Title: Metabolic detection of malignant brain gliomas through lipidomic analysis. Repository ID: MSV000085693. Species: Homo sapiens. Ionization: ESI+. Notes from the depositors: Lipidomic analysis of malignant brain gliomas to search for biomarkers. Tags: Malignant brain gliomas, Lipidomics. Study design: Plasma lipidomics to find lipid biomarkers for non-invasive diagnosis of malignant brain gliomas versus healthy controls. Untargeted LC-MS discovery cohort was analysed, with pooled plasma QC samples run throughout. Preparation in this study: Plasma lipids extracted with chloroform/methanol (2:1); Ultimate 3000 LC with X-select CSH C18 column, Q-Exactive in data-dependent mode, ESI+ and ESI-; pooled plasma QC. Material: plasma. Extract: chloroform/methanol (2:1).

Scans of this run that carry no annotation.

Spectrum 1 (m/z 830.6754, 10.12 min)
|#|ProductMz|RA|
|:-:|:-:|:-:|
|1|60.082|0.033|
|2|86.097|0.155|
|3|125.000|0.103|
|4|184.074|1.000|
|5|185.077|0.029|
|6|772.621|0.186|
|7|773.625|0.055|

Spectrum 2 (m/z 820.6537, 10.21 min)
|#|ProductMz|RA|
|:-:|:-:|:-:|
|1|60.082|0.026|
|2|86.097|0.144|
|3|125.000|0.077|
|4|184.073|1.000|
|5|185.077|0.030|
|6|762.601|0.175|
|7|763.605|0.057|

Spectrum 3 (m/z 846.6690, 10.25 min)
|#|ProductMz|RA|
|:-:|:-:|:-:|
|1|60.082|0.030|
|2|86.097|0.156|
|3|125.000|0.080|
|4|184.073|1.000|
|5|185.077|0.031|
|6|788.616|0.173|
|7|789.619|0.042|

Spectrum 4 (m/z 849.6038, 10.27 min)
|#|ProductMz|RA|
|:-:|:-:|:-:|
|1|60.082|0.031|
|2|86.097|0.308|
|3|125.000|0.091|
|4|146.982|0.106|
|5|184.073|1.000|
|6|185.077|0.146|
|7|186.078|0.065|
|8|598.553|0.230|
|9|599.559|0.066|
|10|722.546|0.083|
|11|781.620|0.311|
|12|782.622|0.116|
|13|790.627|0.097|
|14|791.621|0.038|

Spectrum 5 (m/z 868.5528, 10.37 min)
|#|ProductMz|RA|
|:-:|:-:|:-:|
|1|86.097|0.194|
|2|125.000|0.086|
|3|146.982|0.131|
|4|184.073|1.000|
|5|627.531|0.041|
|6|810.603|0.113|
|7|811.677|0.104|
|8|868.552|0.041|

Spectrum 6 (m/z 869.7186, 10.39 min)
|#|ProductMz|RA|
|:-:|:-:|:-:|
|1|86.097|0.131|
|2|125.000|0.071|
|3|184.073|1.000|
|4|185.077|0.028|
|5|811.671|0.107|
|6|812.673|0.037|

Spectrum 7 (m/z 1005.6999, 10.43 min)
|#|ProductMz|RA|
|:-:|:-:|:-:|
|1|199.075|0.409|
|2|200.080|0.027|
|3|203.143|0.062|
|4|219.174|0.900|
|5|220.177|0.070|
|6|255.138|1.000|
|7|256.140|0.093|
|8|311.200|0.480|
|9|312.204|0.060|
|10|367.265|0.063|
|11|764.430|0.024|

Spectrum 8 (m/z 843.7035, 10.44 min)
|#|ProductMz|RA|
|:-:|:-:|:-:|
|1|60.082|0.029|
|2|86.097|0.149|
|3|125.000|0.088|
|4|184.073|1.000|
|5|185.077|0.028|
|6|785.653|0.110|
|7|786.657|0.039|

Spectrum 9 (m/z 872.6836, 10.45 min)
|#|ProductMz|RA|
|:-:|:-:|:-:|
|1|86.097|0.159|
|2|125.000|0.078|
|3|184.073|1.000|
|4|185.077|0.047|
|5|814.631|0.172|
|6|815.635|0.063|

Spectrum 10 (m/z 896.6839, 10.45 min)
|#|ProductMz|RA|
|:-:|:-:|:-:|
|1|86.097|0.157|
|2|125.000|0.085|
|3|184.073|1.000|
|4|185.077|0.026|
|5|838.632|0.213|
|6|839.635|0.078|

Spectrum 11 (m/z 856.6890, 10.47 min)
|#|ProductMz|RA|
|:-:|:-:|:-:|
|1|60.082|0.032|
|2|86.097|0.162|
|3|125.000|0.088|
|4|184.073|1.000|
|5|185.077|0.041|
|6|798.637|0.186|
|7|799.642|0.063|

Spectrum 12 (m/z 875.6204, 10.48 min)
|#|ProductMz|RA|
|:-:|:-:|:-:|
|1|86.097|0.209|
|2|87.100|0.026|
|3|125.000|0.094|
|4|146.982|0.057|
|5|184.073|1.000|
|6|185.077|0.150|
|7|186.078|0.055|
|8|624.569|0.120|
|9|625.570|0.036|
|10|748.563|0.030|
|11|807.635|0.157|
|12|808.638|0.053|
|13|816.638|0.104|
|14|817.642|0.048|

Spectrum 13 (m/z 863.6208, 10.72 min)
|#|ProductMz|RA|
|:-:|:-:|:-:|
|1|71.074|0.048|
|2|86.097|0.754|
|3|125.000|0.067|
|4|146.982|0.648|
|5|184.073|0.902|
|6|373.386|0.050|
|7|539.949|0.051|
|8|612.570|0.743|
|9|613.572|0.249|
|10|736.560|0.170|
|11|737.559|0.157|
|12|795.632|1.000|
|13|796.639|0.375|
|14|863.632|0.246|

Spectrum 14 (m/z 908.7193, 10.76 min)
|#|ProductMz|RA|
|:-:|:-:|:-:|
|1|86.097|0.165|
|2|125.000|0.095|
|3|184.073|1.000|
|4|185.077|0.026|
|5|850.668|0.220|
|6|851.671|0.086|

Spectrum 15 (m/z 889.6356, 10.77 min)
|#|ProductMz|RA|
|:-:|:-:|:-:|
|1|71.074|0.049|
|2|86.097|0.300|
|3|95.086|0.038|
|4|146.982|0.248|
|5|184.074|0.081|
|6|378.372|0.021|
|7|638.585|0.630|
|8|639.589|0.182|
|9|762.578|0.174|
|10|763.574|0.053|
|11|821.650|1.000|
|12|822.652|0.353|

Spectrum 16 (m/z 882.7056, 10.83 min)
|#|ProductMz|RA|
|:-:|:-:|:-:|
|1|86.097|0.146|
|2|125.000|0.094|
|3|184.073|1.000|
|4|185.077|0.049|
|5|824.654|0.192|
|6|825.655|0.078|

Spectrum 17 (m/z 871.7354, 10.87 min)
|#|ProductMz|RA|
|:-:|:-:|:-:|
|1|86.097|0.141|
|2|125.000|0.083|
|3|184.073|1.000|
|4|185.077|0.025|
|5|813.684|0.120|
|6|814.688|0.042|

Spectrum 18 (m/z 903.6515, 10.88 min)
|#|ProductMz|RA|
|:-:|:-:|:-:|
|1|71.074|0.034|
|2|86.097|0.293|
|3|125.000|0.108|
|4|146.982|0.096|
|5|184.073|1.000|
|6|185.077|0.074|
|7|652.600|0.268|
|8|653.603|0.095|
|9|776.588|0.071|
|10|835.666|0.426|
|11|836.670|0.143|

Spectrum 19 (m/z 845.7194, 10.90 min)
|#|ProductMz|RA|
|:-:|:-:|:-:|
|1|60.082|0.030|
|2|86.097|0.136|
|3|125.000|0.075|
|4|184.073|1.000|
|5|185.077|0.027|
|6|787.669|0.109|
|7|788.671|0.034|

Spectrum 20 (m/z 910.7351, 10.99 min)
|#|ProductMz|RA|
|:-:|:-:|:-:|
|1|86.097|0.154|
|2|125.000|0.074|
|3|184.073|1.000|
|4|652.598|0.037|
|5|835.664|0.061|
|6|852.685|0.206|
|7|853.684|0.094|

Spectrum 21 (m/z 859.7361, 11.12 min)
|#|ProductMz|RA|
|:-:|:-:|:-:|
|1|60.082|0.027|
|2|86.097|0.153|
|3|125.000|0.082|
|4|184.073|1.000|
|5|185.077|0.028|
|6|801.685|0.106|
|7|802.684|0.040|

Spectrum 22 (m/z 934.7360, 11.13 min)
|#|ProductMz|RA|
|:-:|:-:|:-:|
|1|71.074|0.023|
|2|86.097|0.198|
|3|125.000|0.107|
|4|184.073|1.000|
|5|185.077|0.035|
|6|337.235|0.037|
|7|640.600|0.027|
|8|655.489|0.034|
|9|823.666|0.047|
|10|824.668|0.035|
|11|876.684|0.252|
|12|877.684|0.126|

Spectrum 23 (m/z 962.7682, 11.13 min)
|#|ProductMz|RA|
|:-:|:-:|:-:|
|1|86.097|0.177|
|2|125.000|0.102|
|3|146.982|0.026|
|4|184.074|1.000|
|5|185.077|0.036|
|6|640.598|0.037|
|7|823.674|0.077|
|8|824.669|0.030|
|9|825.667|0.024|
|10|904.714|0.238|
|11|905.715|0.103|

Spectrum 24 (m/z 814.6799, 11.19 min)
|#|ProductMz|RA|
|:-:|:-:|:-:|
|1|59.061|0.029|
|2|60.082|0.033|
|3|86.097|0.163|
|4|125.000|0.094|
|5|184.073|1.000|
|6|185.077|0.058|
|7|252.269|0.023|
|8|264.269|0.112|
|9|616.604|0.025|
|10|634.612|0.021|

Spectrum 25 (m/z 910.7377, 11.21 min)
|#|ProductMz|RA|
|:-:|:-:|:-:|
|1|81.071|0.026|
|2|86.097|0.172|
|3|95.086|0.029|
|4|104.107|0.034|
|5|125.000|0.086|
|6|184.074|1.000|
|7|185.077|0.026|
|8|546.357|0.030|
|9|852.685|0.210|
|10|853.687|0.080|

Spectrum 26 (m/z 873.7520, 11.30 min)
|#|ProductMz|RA|
|:-:|:-:|:-:|
|1|86.097|0.141|
|2|125.000|0.082|
|3|184.073|1.000|
|4|185.077|0.031|
|5|815.700|0.114|
|6|816.703|0.043|

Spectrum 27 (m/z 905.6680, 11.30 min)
|#|ProductMz|RA|
|:-:|:-:|:-:|
|1|71.074|0.043|
|2|86.097|0.395|
|3|104.108|0.021|
|4|125.000|0.118|
|5|146.982|0.206|
|6|184.073|1.000|
|7|185.077|0.060|
|8|654.615|0.454|
|9|655.619|0.130|
|10|778.608|0.149|
|11|779.621|0.044|
|12|837.681|0.699|
|13|838.684|0.262|

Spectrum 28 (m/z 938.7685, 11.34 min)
|#|ProductMz|RA|
|:-:|:-:|:-:|
|1|86.097|0.158|
|2|104.107|0.023|
|3|125.000|0.094|
|4|184.073|1.000|
|5|185.077|0.030|
|6|654.615|0.032|
|7|837.683|0.061|
|8|880.714|0.224|
|9|881.717|0.090|
|10|938.762|0.032|

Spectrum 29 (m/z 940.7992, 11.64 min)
|#|ProductMz|RA|
|:-:|:-:|:-:|
|1|67.055|0.496|
|2|81.071|0.536|
|3|95.086|0.786|
|4|109.102|0.700|
|5|184.073|0.875|
|6|282.280|0.760|
|7|337.237|0.758|
|8|339.251|0.578|
|9|389.946|0.495|
|10|519.689|0.590|
|11|607.369|0.508|
|12|615.495|0.766|
|13|657.511|1.000|
|14|658.509|0.566|

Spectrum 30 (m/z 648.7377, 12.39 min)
|#|ProductMz|RA|
|:-:|:-:|:-:|
|1|54.035|0.028|
|2|90.977|0.192|
|3|226.951|0.059|
|4|240.967|0.049|
|5|264.271|0.040|
|6|376.824|0.041|
|7|425.322|0.042|
|8|648.738|1.000|

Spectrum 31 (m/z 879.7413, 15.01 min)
|#|ProductMz|RA|
|:-:|:-:|:-:|
|1|67.055|0.062|
|2|71.086|0.047|
|3|74.085|0.047|
|4|80.948|0.091|
|5|81.071|0.126|
|6|91.930|0.059|
|7|95.086|0.087|
|8|138.871|0.048|
|9|143.868|0.049|
|10|246.304|0.056|
|11|879.739|1.000|

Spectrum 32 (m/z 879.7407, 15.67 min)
|#|ProductMz|RA|
|:-:|:-:|:-:|
|1|62.982|0.061|
|2|67.055|0.073|
|3|73.907|0.058|
|4|80.949|0.126|
|5|81.070|0.081|
|6|83.086|0.071|
|7|95.086|0.132|
|8|112.920|0.059|
|9|156.955|0.071|
|10|169.034|0.055|
|11|285.054|0.060|
|12|329.899|0.065|
|13|350.728|0.076|
|14|879.740|1.000|

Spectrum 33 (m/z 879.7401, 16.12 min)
|#|ProductMz|RA|
|:-:|:-:|:-:|
|1|71.086|0.087|
|2|81.071|0.072|
|3|90.977|0.103|
|4|91.936|0.229|
|5|95.086|0.076|
|6|135.003|0.063|
|7|451.977|0.084|
|8|879.736|1.000|

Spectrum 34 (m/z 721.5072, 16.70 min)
|#|ProductMz|RA|
|:-:|:-:|:-:|
|1|59.061|1.000|
|2|80.889|0.021|
|3|80.948|0.025|
|4|90.977|0.125|
|5|104.993|0.107|
|6|158.964|0.045|
|7|172.980|0.102|
|8|226.952|0.046|
|9|230.939|0.034|
|10|280.750|0.024|
|11|363.235|0.025|
|12|487.793|0.034|
|13|579.549|0.029|
|14|649.032|0.025|

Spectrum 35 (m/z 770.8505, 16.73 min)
|#|ProductMz|RA|
|:-:|:-:|:-:|
|1|90.977|0.816|
|2|91.930|0.044|
|3|118.878|0.037|
|4|157.135|0.043|
|5|158.964|0.658|
|6|226.951|1.000|
|7|263.296|0.043|
|8|362.927|0.281|
|9|430.915|0.424|
|10|550.896|0.048|

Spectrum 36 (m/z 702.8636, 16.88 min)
|#|ProductMz|RA|
|:-:|:-:|:-:|
|1|73.029|0.031|
|2|79.101|0.029|
|3|90.977|0.759|
|4|91.929|0.037|
|5|158.964|0.604|
|6|226.951|1.000|
|7|362.927|0.293|
|8|430.914|0.347|
|9|449.785|0.036|
